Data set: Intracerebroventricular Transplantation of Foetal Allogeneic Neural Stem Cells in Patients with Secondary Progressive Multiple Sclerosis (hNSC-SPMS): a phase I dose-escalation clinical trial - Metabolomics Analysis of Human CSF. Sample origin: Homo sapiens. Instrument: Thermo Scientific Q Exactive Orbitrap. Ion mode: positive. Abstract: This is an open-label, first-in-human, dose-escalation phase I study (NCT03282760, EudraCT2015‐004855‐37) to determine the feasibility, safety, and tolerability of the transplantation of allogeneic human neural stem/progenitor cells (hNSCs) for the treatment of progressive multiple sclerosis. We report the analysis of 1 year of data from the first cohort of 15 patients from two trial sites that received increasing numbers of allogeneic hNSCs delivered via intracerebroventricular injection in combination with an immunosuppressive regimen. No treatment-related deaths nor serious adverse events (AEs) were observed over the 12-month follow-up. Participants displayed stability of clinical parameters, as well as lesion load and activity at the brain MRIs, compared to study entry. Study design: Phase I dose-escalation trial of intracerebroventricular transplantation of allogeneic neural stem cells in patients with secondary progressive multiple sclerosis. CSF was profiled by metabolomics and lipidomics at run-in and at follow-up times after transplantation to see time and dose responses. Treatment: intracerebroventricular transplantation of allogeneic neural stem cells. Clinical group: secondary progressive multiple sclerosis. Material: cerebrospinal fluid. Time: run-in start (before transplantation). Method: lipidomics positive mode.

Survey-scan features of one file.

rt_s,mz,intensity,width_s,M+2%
243,570.189,1.2e4,9,-
244,526.281,2.4e4,73,-
244,374.232,1.6e4,18,-
246,396.229,8.7e4,89,-
246,449.273,3.0e4,74,-
246,238.080,1.4e4,17,-
246,198.149,1.3e4,13,-
247,438.276,4.4e4,85,-
247,679.367,1.6e4,20,-
247,546.400,1.5e4,25,-
247,343.295,1.3e4,29,-
247,297.290,1.3e4,7,-
247,519.236,1.2e4,13,-
248,186.112,1.1e4,9,-
251,394.180,4.7e4,82,-
252,447.100,1.4e4,16,-
253,473.290,2.2e4,66,-
253,311.314,2.0e4,52,-
253,762.457,1.7e4,38,-
253,202.068,1.7e4,81,-
255,285.298,1.4e5,86,-
255,420.246,9.2e4,82,-
255,527.320,7.5e4,87,-
255,205.004,4.2e4,79,-
255,414.185,2.2e4,34,-
255,556.442,1.5e4,9,-
255,512.182,1.3e4,12,-
256,418.222,1.7e5,89,-
256,478.281,5.8e4,83,-
256,299.164,5.8e4,87,-
256,160.046,3.4e4,49,-
256,438.142,2.9e4,39,-
256,420.265,2.5e4,76,-
256,248.035,2.4e4,76,-
256,288.253,1.7e4,64,-
256,303.052,1.6e4,12,-
256,540.447,1.5e4,12,-
256,519.236,1.5e4,7,-
257,135.080,1.2e5,91,-
257,462.294,3.5e4,85,-
